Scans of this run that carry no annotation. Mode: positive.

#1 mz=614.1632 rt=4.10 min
172.0863,23;
407.9269,23;
462.2001,45;
481.2224,26;
495.1979,22;
499.1494,56;
514.9272,22;
531.2362,27;
535.9941,25;
557.1613,24;
568.7006,26;
570.1462,26;
570.6730,30;
571.5061,23;
572.1539,54;
598.1727,23;
600.2589,29;
614.1646,100

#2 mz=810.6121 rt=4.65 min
84.0200,9;
124.9986,8;
173.0049,8;
184.0432,8;
184.0748,100;
185.1279,10;
202.8953,12;
243.0673,9;
327.2879,9;
378.7647,8;
438.3335,7;
473.6847,10;
484.3095,9;
747.4880,8;
749.5223,9;
764.1674,8;
806.9891,12;
807.8772,9

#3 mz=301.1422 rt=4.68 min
83.0853,13;
99.0469,7;
104.9893,6;
111.1145,7;
121.1011,13;
123.0807,6;
190.9989,10;
213.1886,13;
217.8838,10;
245.0831,6;
263.0875,7;
266.2579,10;
280.0953,8;
281.1559,7;
282.2919,8;
284.2327,6;
299.1839,9;
301.1453,100

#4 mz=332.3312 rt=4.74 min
85.0997,30;
91.0549,100;
111.0646,50;
200.0837,30;
203.8831,21;
222.9133,26;
236.0089,19;
240.2666,75;
243.1915,34;
243.9861,15;
274.1497,22;
285.8566,22;
305.8752,23;
312.3295,24;
314.2970,29;
320.1260,41;
327.0715,18

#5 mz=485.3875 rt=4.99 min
81.0716,82;
163.1508,67;
199.0549,55;
255.0739,53;
263.2368,70;
269.1936,58;
287.2186,92;
293.2561,57;
323.2481,55;
347.2618,62;
365.2742,87;
373.0269,68;
405.3470,88;
406.7333,72;
431.3543,100;
432.3618,58;
466.3512,67;
485.3892,67

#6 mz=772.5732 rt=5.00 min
184.0737,100;
185.0872,6;
275.9109,5;
321.2603,6;
349.1115,5;
373.2452,7;
390.6816,6;
476.7561,9;
496.0698,6;
508.3720,5;
569.7210,6;
604.3814,6;
674.2955,5;
692.0621,5;
737.4987,6;
747.7255,5;
768.5903,9;
772.5800,10

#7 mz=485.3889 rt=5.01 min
123.1155,40;
129.0962,44;
133.1012,44;
135.1160,80;
161.0986,44;
192.1812,41;
205.1215,42;
319.2602,44;
320.2659,43;
347.2546,68;
369.3596,61;
401.3427,42;
431.3562,100;
466.3219,40;
467.3780,42;
468.3785,43;
482.3578,80;
483.3361,44

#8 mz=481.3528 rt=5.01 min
137.1394,13;
151.1178,19;
163.0767,11;
198.1276,10;
213.1387,11;
245.2264,14;
255.2099,17;
269.2359,10;
289.1769,12;
305.2470,17;
337.2320,15;
339.2541,33;
421.3521,11;
461.3250,10;
479.2101,13;
479.3318,15;
479.3776,13;
481.3499,100

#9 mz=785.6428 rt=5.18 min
184.0742,100;
185.0797,10;
186.0798,3;
215.0224,2;
320.7784,3;
346.0008,2;
391.1917,2;
469.2839,2;
508.3053,3;
626.9853,2;
653.2395,2;
707.0831,2;
731.5121,3;
767.6382,2;
767.6884,2;
782.5621,4;
783.6807,3;
785.6343,10

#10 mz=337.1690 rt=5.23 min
116.9386,11;
145.0146,10;
168.9813,22;
170.9943,20;
171.0290,17;
181.0545,22;
184.9895,21;
189.0091,23;
199.0091,19;
209.0821,11;
213.0549,10;
219.0543,10;
225.0421,13;
248.7467,10;
254.0829,11;
268.2691,10;
282.1217,10;
337.1668,100

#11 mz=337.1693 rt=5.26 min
157.0173,5;
170.9968,6;
177.0206,5;
185.0129,6;
189.0052,14;
199.0019,10;
199.0322,6;
207.0654,6;
209.0888,8;
211.0295,6;
212.0094,6;
219.0738,6;
223.0329,6;
225.0417,10;
239.0585,15;
241.0532,5;
335.1503,8;
337.1718,100

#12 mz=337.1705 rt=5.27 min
156.9807,14;
157.0216,9;
167.0140,11;
170.9980,9;
172.0027,9;
174.9898,9;
176.9851,8;
185.0121,11;
189.0112,12;
195.0687,9;
199.0056,17;
199.0266,18;
203.0211,10;
225.0450,27;
229.0394,10;
241.0797,8;
335.1528,30;
337.1675,100

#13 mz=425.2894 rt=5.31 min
133.0509,9;
165.0185,9;
167.1038,11;
203.1420,9;
223.2042,9;
246.2327,14;
265.2570,9;
301.2234,9;
307.2691,10;
317.2701,10;
363.3293,10;
369.3213,15;
378.3448,9;
387.3242,19;
388.3331,9;
417.3113,19;
423.3107,10;
425.2885,100

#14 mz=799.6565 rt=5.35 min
184.0750,100;
185.0747,4;
209.1541,4;
225.1312,5;
349.1471,4;
427.7759,4;
521.2859,7;
565.3948,4;
619.4916,4;
635.2597,4;
672.8054,5;
674.1519,4;
733.8900,5;
738.2734,6;
795.6108,4;
796.6247,7;
797.6398,6;
799.6478,13

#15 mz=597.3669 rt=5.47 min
201.0060,8;
338.1726,8;
341.3122,8;
373.1886,34;
375.1837,14;
376.1902,10;
389.1896,12;
391.2031,100;
392.2068,17;
393.1993,28;
407.2808,8;
456.2919,10;
541.4695,8;
595.2551,9;
595.3587,14;
595.4715,11;
595.5648,22;
597.3749,21

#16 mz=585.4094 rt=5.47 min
195.2093,8;
209.0145,7;
225.1451,9;
268.1221,11;
291.1969,7;
297.2629,7;
361.2342,79;
362.2432,25;
369.3581,7;
451.3763,9;
505.2683,8;
505.3168,13;
547.3015,11;
569.4240,13;
582.5411,10;
583.2508,13;
583.3904,15;
585.4092,100

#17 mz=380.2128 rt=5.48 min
141.0220,13;
167.0372,14;
185.0150,32;
189.0063,32;
191.0051,12;
199.0037,20;
203.0201,22;
207.0676,14;
235.1054,12;
241.0752,16;
260.0975,13;
337.1732,27;
339.1855,100;
340.1868,13;
341.1809,45;
357.1963,84;
359.1869,47;
378.3022,14

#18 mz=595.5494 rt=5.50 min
143.0544,7;
190.0168,9;
299.1538,7;
331.2627,8;
337.2383,7;
373.1898,16;
391.1945,22;
391.3591,15;
392.2072,14;
393.1920,16;
399.1971,7;
435.3404,8;
557.4462,9;
575.4805,16;
577.5403,22;
593.4252,14;
593.4641,11;
595.5508,100

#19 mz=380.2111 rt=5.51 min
153.9933,19;
160.9745,12;
170.9962,20;
172.9933,22;
174.9890,26;
179.1075,18;
185.0107,28;
189.0074,13;
190.9981,18;
213.0226,17;
214.0502,14;
267.0827,17;
271.1048,25;
337.1536,26;
339.1837,63;
341.1766,22;
357.1938,100;
359.1962,19

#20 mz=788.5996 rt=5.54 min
184.0412,3;
184.0747,100;
185.0777,9;
186.0824,2;
784.5718,7;
785.6066,9;
785.6627,4;
786.5888,10

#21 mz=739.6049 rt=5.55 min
135.0042,6;
184.0754,34;
193.0855,6;
314.7606,5;
367.2040,5;
379.1772,5;
381.2985,100;
382.3042,59;
385.2424,4;
426.1051,6;
435.2479,7;
542.3340,5;
546.1147,5;
603.3855,5;
680.4763,5;
695.2808,5;
718.7434,5;
737.3501,5

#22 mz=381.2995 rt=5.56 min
119.9188,5;
151.0767,8;
175.0371,4;
184.0753,6;
185.0118,6;
190.9972,6;
212.9913,5;
213.0226,7;
220.8891,4;
244.0832,4;
281.1442,4;
299.1176,4;
336.1700,4;
338.3635,6;
358.2073,5;
359.1977,10;
365.0280,5;
381.2988,100

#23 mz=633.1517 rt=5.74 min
124.0890,3;
219.0220,3;
282.2759,3;
298.0832,4;
299.0648,4;
331.1047,7;
343.1059,5;
344.1092,3;
357.0730,4;
371.1019,8;
372.1189,3;
373.1032,12;
373.1544,3;
374.0964,3;
630.2421,4;
631.3710,2;
631.4863,7;
633.1491,100

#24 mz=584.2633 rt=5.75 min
227.1198,2;
271.1468,2;
286.1332,19;
287.1370,4;
297.1254,4;
299.1409,100;
300.1436,19;
301.1455,2;
584.2645,35

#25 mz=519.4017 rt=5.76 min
95.0855,3;
219.1379,6;
237.1418,14;
239.1644,51;
240.1682,4;
257.1732,4;
267.1879,4;
293.2000,3;
303.2339,8;
304.2338,3;
321.2443,8;
377.2684,15;
391.2732,9;
473.1196,3;
503.4265,3;
517.3207,3;
517.3876,23;
519.4025,100

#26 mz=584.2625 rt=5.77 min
286.1327,18;
287.1360,4;
297.1245,5;
299.1408,100;
300.1446,17;
301.1476,3;
582.2465,3;
584.2630,35

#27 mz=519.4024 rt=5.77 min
97.1024,4;
194.1648,3;
207.1794,3;
237.1532,16;
239.1638,100;
240.1661,8;
246.2456,4;
247.1626,4;
257.1787,7;
303.2303,15;
321.2444,10;
377.2700,21;
378.2715,4;
391.2849,11;
391.3730,4;
503.4042,4;
517.3823,24;
519.4006,88

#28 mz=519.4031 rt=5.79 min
140.1556,3;
185.0149,2;
211.1030,2;
237.1487,6;
239.0880,3;
239.1637,100;
240.1664,8;
247.1650,3;
257.1754,4;
303.2335,17;
304.2305,5;
377.2694,10;
378.2641,2;
441.4675,2;
495.1610,3;
516.3583,3;
517.3906,7;
519.4042,64

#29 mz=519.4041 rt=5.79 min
237.1506,3;
239.1643,84;
240.1676,14;
241.1673,3;
303.2313,27;
304.2367,5;
377.2747,3;
391.2782,2;
516.4125,2;
517.3817,5;
519.4028,100

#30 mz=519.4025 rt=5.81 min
222.1960,3;
237.1423,4;
239.1640,100;
240.1673,12;
262.0952,3;
303.2314,35;
304.2361,4;
377.2628,7;
403.0922,3;
409.2565,3;
415.3882,3;
431.8299,3;
450.1671,4;
477.1865,3;
496.1631,4;
503.4040,5;
517.3970,14;
519.4022,91

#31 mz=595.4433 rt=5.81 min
83.0862,19;
153.1277,15;
185.1231,30;
217.1963,17;
245.2324,15;
279.2291,29;
391.3548,15;
392.0912,15;
405.3694,17;
417.3805,17;
541.4723,15;
559.4755,66;
561.5027,25;
577.4890,100;
578.4905,33;
592.4649,31;
593.4766,97;
595.4414,71

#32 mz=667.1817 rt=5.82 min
181.0805,11;
247.9108,12;
268.1493,14;
276.9430,14;
314.9530,12;
369.3657,12;
391.3024,14;
407.3629,31;
439.2994,12;
529.3909,12;
573.1646,12;
629.1879,18;
631.1671,100;
632.1572,61;
633.1668,23;
649.1672,17;
664.1691,12;
665.3319,15

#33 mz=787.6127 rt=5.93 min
124.9991,3;
184.0410,3;
184.0750,100;
185.0804,8;
578.5157,3;
617.4774,4;
619.4913,13;
620.5049,4;
783.5769,6;
784.5231,2;
784.5848,5;
785.5762,3;
785.6567,4;
787.6078,16

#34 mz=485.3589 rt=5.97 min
109.1001,6;
187.0031,7;
191.8603,6;
223.1749,7;
228.2332,6;
229.0793,8;
256.8219,7;
284.8192,11;
302.8000,8;
302.8384,12;
336.9053,8;
342.7679,7;
398.3047,9;
401.2261,7;
425.1676,9;
476.7656,11;
483.2736,6;
485.3578,100

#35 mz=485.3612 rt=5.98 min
119.0860,6;
137.0216,6;
190.9062,4;
227.8512,4;
229.2009,4;
240.8886,6;
259.1322,7;
274.8111,8;
283.2622,5;
324.8000,6;
346.0339,5;
361.1757,7;
377.1944,6;
383.2076,6;
425.2130,7;
467.7803,7;
483.3369,7;
485.3616,100

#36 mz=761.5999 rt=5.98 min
125.0006,2;
184.0750,100;
185.0781,4;
761.5887,17

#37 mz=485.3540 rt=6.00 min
113.1028,11;
146.9475,9;
188.9111,7;
203.1642,7;
227.2051,15;
265.0694,7;
282.2879,5;
299.1208,11;
303.8225,10;
317.0648,9;
317.9754,11;
365.0062,7;
366.6816,5;
413.3858,7;
439.3254,6;
443.1698,6;
452.8272,9;
485.3596,100

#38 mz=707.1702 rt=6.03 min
123.1158,4;
154.0594,4;
184.0757,4;
257.0854,4;
317.2163,4;
357.0712,10;
371.1088,9;
372.1094,4;
373.1065,7;
436.9955,5;
447.1371,4;
537.6675,5;
551.3306,6;
607.4024,4;
663.4463,5;
703.5857,5;
705.6481,5;
707.1697,100

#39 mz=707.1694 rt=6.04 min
190.9091,4;
225.0593,7;
247.1745,3;
299.0753,5;
356.0833,3;
357.0707,9;
371.1042,3;
373.1030,4;
389.1781,3;
429.0854,5;
431.0872,4;
446.1237,3;
447.1115,4;
641.4485,3;
663.4153,4;
663.4658,3;
704.6136,4;
707.1647,100

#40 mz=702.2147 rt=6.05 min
223.0675,100;
267.0064,26;
281.0475,35;
285.0191,23;
299.0658,44;
341.0298,26;
355.0703,78;
355.1003,27;
356.0734,33;
357.0702,38;
359.0283,49;
371.0994,98;
372.1053,58;
374.0956,23;
429.0868,53;
430.0907,36;
445.1237,45;
559.5188,27

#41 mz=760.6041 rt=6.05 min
184.0751,100;
185.0764,5;
758.5664,3

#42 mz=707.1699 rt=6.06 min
209.0296,4;
223.0646,3;
224.0665,3;
355.0684,4;
356.0767,3;
359.0245,3;
359.0689,4;
372.0987,5;
373.1045,8;
430.0911,3;
431.1005,3;
432.1924,3;
445.1250,3;
447.1265,5;
556.1706,3;
664.4672,3;
705.5363,3;
707.1675,100

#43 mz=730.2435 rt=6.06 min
125.0020,21;
135.0057,13;
184.0748,100;
190.8989,8;
191.0036,14;
252.9989,9;
351.1960,10;
371.1005,12;
392.8655,8;
561.4442,8;
563.4771,8;
574.3738,8;
618.6501,10;
631.0239,8;
667.4991,9;
680.3755,10;
685.4294,9;
692.0004,9

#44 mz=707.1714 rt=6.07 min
184.0796,5;
240.1009,5;
299.0813,5;
300.0892,6;
303.8009,7;
341.0271,5;
369.7941,5;
371.0963,11;
372.1050,6;
373.1026,7;
374.1601,6;
395.2021,5;
447.1262,8;
663.4775,7;
686.5594,6;
703.5741,6;
705.4601,5;
707.1674,100

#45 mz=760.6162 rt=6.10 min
184.0750,100;
185.0774,5;
758.5703,2

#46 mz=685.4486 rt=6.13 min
180.8728,93;
190.8767,67;
207.0668,67;
222.8686,90;
248.8562,64;
342.7679,83;
353.2772,83;
415.0362,67;
421.7679,64;
452.7357,64;
492.4158,83;
526.7171,67;
558.1940,100;
569.4174,95;
597.3883,79;
641.1955,67;
669.5662,88;
683.4166,76

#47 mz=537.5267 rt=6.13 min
159.0150,5;
197.1511,5;
199.0327,5;
200.9602,5;
256.2683,5;
281.2982,35;
282.2397,6;
282.2807,100;
283.2812,15;
284.2880,10;
299.3062,57;
300.3119,8;
301.3184,5;
347.7971,6;
357.0897,5;
368.3364,5;
489.8264,5;
519.5172,7

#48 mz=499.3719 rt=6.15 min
80.9487,6;
184.8940,7;
189.0032,6;
269.0229,6;
284.8118,13;
285.8117,5;
386.9050,6;
405.2153,6;
418.4430,6;
449.7016,6;
456.9948,5;
457.1950,9;
463.4048,8;
496.4023,6;
497.2483,6;
497.3289,7;
497.3936,9;
499.3710,100

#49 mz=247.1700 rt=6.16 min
80.9445,3;
84.8937,3;
118.9715,3;
124.0605,4;
124.0878,100;
125.0912,2;
148.0844,11;
149.0838,3;
165.1105,3;
176.8581,2;
189.1120,4;
206.1478,4;
223.0017,3;
230.8891,3;
240.8848,3;
247.1665,11

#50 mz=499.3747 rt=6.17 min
90.9762,8;
121.0953,7;
123.0416,7;
176.9846,7;
184.8872,7;
221.1009,8;
260.9282,7;
261.8971,7;
277.1394,6;
284.8118,16;
293.1427,7;
310.8401,8;
330.8692,6;
417.6572,6;
453.4221,5;
455.3095,7;
497.3488,6;
499.3734,100

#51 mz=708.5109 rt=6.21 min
248.1315,12;
278.2283,11;
283.0513,8;
286.8205,8;
383.1513,11;
390.8499,10;
425.1083,11;
495.2750,32;
539.9325,8;
551.3331,49;
552.3307,21;
599.5200,8;
607.3896,41;
608.3860,25;
663.3921,22;
663.4533,92;
664.4591,100;
708.5088,34

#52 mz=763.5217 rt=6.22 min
101.0729,3;
184.0755,100;
185.0792,7;
760.5834,32;
761.5887,20

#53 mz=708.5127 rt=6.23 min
190.9108,12;
245.0398,11;
377.2733,12;
433.0673,11;
436.8366,10;
439.2048,13;
484.7106,11;
495.2626,29;
496.2736,11;
551.3261,71;
552.3246,20;
607.3906,76;
608.3945,42;
643.4358,10;
663.4557,100;
664.4645,53;
665.4620,19;
708.5139,56

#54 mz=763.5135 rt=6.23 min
101.0727,8;
184.0752,100;
185.0811,4;
760.5849,34;
761.5859,16

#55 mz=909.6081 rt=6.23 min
124.0906,20;
247.1679,100;
248.1703,9;
285.8163,7;
305.9792,19;
306.9883,5;
343.9942,5;
357.2014,7;
381.1664,5;
461.2253,5;
493.0713,6;
574.1118,11;
698.5080,6;
780.5730,5;
868.2773,7;
870.5146,6;
871.3140,6;
909.6006,7

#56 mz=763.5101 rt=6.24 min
101.0712,5;
184.0742,100;
185.0759,5;
760.5820,34;
761.5869,22

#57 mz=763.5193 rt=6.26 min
101.0709,9;
184.0751,100;
185.0776,7;
760.5834,48;
761.5879,31

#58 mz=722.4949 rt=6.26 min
147.0812,2;
495.2646,7;
551.2639,2;
551.3379,4;
552.3304,3;
607.3942,7;
663.4485,12;
664.4547,10;
665.4783,2;
684.9371,3;
685.4351,100;
686.2468,2;
686.3639,2;
686.4360,37;
687.4496,4;
703.4404,2

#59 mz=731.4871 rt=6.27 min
124.9909,11;
170.9550,11;
184.0777,35;
185.0841,12;
219.1752,10;
284.8231,9;
288.8399,9;
301.2086,22;
338.1401,10;
373.2137,12;
400.9591,10;
685.4243,12;
686.2494,11;
686.4420,100;
687.4448,74;
688.4184,23;
688.4819,9;
729.4884,10

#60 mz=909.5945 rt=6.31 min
124.0861,16;
165.1094,14;
183.8605,10;
200.9578,12;
247.1698,100;
248.1688,16;
250.0813,9;
251.1210,13;
261.9340,12;
305.9811,10;
316.2026,11;
323.0633,13;
344.7665,12;
440.7041,9;
497.1014,11;
533.6968,10;
566.2833,10;
686.4380,11

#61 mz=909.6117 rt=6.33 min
124.0864,15;
206.1465,8;
232.8694,8;
246.2495,8;
247.1685,100;
248.1679,15;
295.1519,10;
305.9835,14;
412.7610,8;
443.1757,8;
481.1169,8;
511.3483,8;
535.3710,8;
575.2437,9;
575.7282,8;
670.9545,11;
743.3853,9;
885.0179,8

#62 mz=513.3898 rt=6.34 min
80.9464,14;
82.9466,9;
96.9224,10;
180.8704,9;
256.2629,7;
257.2594,13;
282.9905,8;
283.2570,9;
285.8132,8;
322.7899,7;
417.3106,8;
447.1492,10;
452.3175,10;
499.4513,8;
510.5236,6;
511.2902,7;
511.3854,16;
513.3921,100

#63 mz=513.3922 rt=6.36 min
82.9479,58;
115.9667,44;
123.0595,39;
179.0525,58;
200.9485,52;
256.2667,39;
283.2787,49;
342.7719,37;
345.2229,42;
399.1832,32;
437.2338,41;
475.4158,61;
475.4538,31;
476.4016,35;
478.4271,44;
510.2851,49;
511.2723,100;
511.3219,37

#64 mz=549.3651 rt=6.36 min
155.0150,50;
176.0387,66;
179.1090,55;
184.8490,45;
198.8617,50;
213.9861,46;
231.9189,38;
237.1288,39;
326.0864,39;
381.1505,43;
465.2695,59;
513.3858,39;
514.3859,71;
546.4066,46;
546.4719,42;
547.2325,45;
547.3703,96;
547.4387,100

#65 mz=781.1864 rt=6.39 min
86.0971,7;
184.0731,36;
224.0686,8;
297.0892,6;
355.0688,7;
371.1011,21;
372.0988,4;
373.0959,7;
430.1028,8;
445.1133,9;
504.1031,6;
506.1146,4;
577.5197,5;
636.2087,5;
723.4942,21;
738.3689,6;
743.3436,6;
781.1855,100

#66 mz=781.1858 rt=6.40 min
184.0748,47;
223.0650,3;
224.0704,5;
268.0042,3;
299.0736,7;
355.0725,10;
356.0689,4;
357.0657,4;
371.1066,5;
372.1031,11;
373.1039,15;
374.1018,6;
402.7881,3;
448.1173,3;
599.5005,11;
723.4914,11;
778.2256,3;
781.1867,100

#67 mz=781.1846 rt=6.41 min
184.0757,69;
223.0614,7;
300.0581,7;
320.0494,6;
341.0245,7;
355.0746,8;
356.0619,9;
371.1035,15;
372.1062,18;
431.0829,13;
445.1196,9;
446.1230,11;
577.5153,18;
599.4998,11;
723.4902,12;
724.5031,6;
778.3399,6;
781.1824,100

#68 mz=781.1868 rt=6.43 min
80.9482,8;
146.9826,13;
184.0741,84;
298.0856,12;
355.0686,9;
356.0719,17;
371.1069,21;
446.1223,9;
447.1241,18;
577.5259,9;
579.5360,9;
599.4955,15;
599.5361,8;
600.5007,11;
723.4946,33;
724.5065,17;
779.3698,8;
781.1891,100

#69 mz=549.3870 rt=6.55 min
80.9432,15;
137.0216,16;
144.8656,16;
204.9836,22;
243.9422,36;
249.9251,25;
257.8876,26;
309.0168,27;
399.0488,21;
480.1839,19;
530.9517,16;
533.5078,30;
546.4056,24;
546.4680,52;
547.3532,20;
547.4190,21;
547.4663,76;
549.3897,100

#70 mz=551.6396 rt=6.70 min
80.9556,13;
82.9436,11;
115.9673,11;
188.9176,15;
213.9806,14;
242.8480,14;
243.0712,15;
266.1229,10;
296.3284,15;
298.3505,26;
323.9643,13;
339.9361,14;
381.9165,14;
391.8355,14;
475.1643,13;
489.3193,11;
515.4068,12;
551.6321,100

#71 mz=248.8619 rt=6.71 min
80.9476,30;
124.0885,100;
125.0687,7;
125.0949,7;
148.0890,7;
165.1136,9;
165.9655,5;
206.1417,5;
231.1588,3;
247.1629,7

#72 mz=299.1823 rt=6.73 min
80.9454,9;
90.9772,9;
184.8878,8;
253.1741,6;
297.1184,7;
299.1851,100

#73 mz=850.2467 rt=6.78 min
184.0733,30;
216.9199,18;
223.0651,12;
281.0525,29;
285.0096,16;
297.0854,17;
303.9179,12;
355.0732,25;
369.3481,11;
371.1048,100;
372.1034,13;
429.0869,20;
430.0854,16;
445.1230,36;
489.0486,11;
520.1327,12;
631.9926,11;
783.5666,14

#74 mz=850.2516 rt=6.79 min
223.0636,31;
281.0531,24;
299.0655,22;
300.0638,12;
301.0650,17;
341.0354,10;
355.0699,82;
356.0761,11;
359.0345,12;
371.1051,100;
372.1076,36;
373.1052,26;
400.9849,12;
429.0887,38;
430.0858,15;
445.1207,28;
447.1186,15;
503.1018,13

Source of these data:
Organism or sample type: Homo sapiens
Instrument: maXis
Preparation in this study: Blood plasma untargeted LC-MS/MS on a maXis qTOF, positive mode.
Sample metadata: material: blood plasma; method: LC-MS/MS positive mode maXis; treatment: probe drugs (omeprazole, dextromethorphan, caffeine, midazolam); clinical group: before antibiotics; time: 120 min after dosing
Project: INN - Drug Metabolism Blood
MassIVE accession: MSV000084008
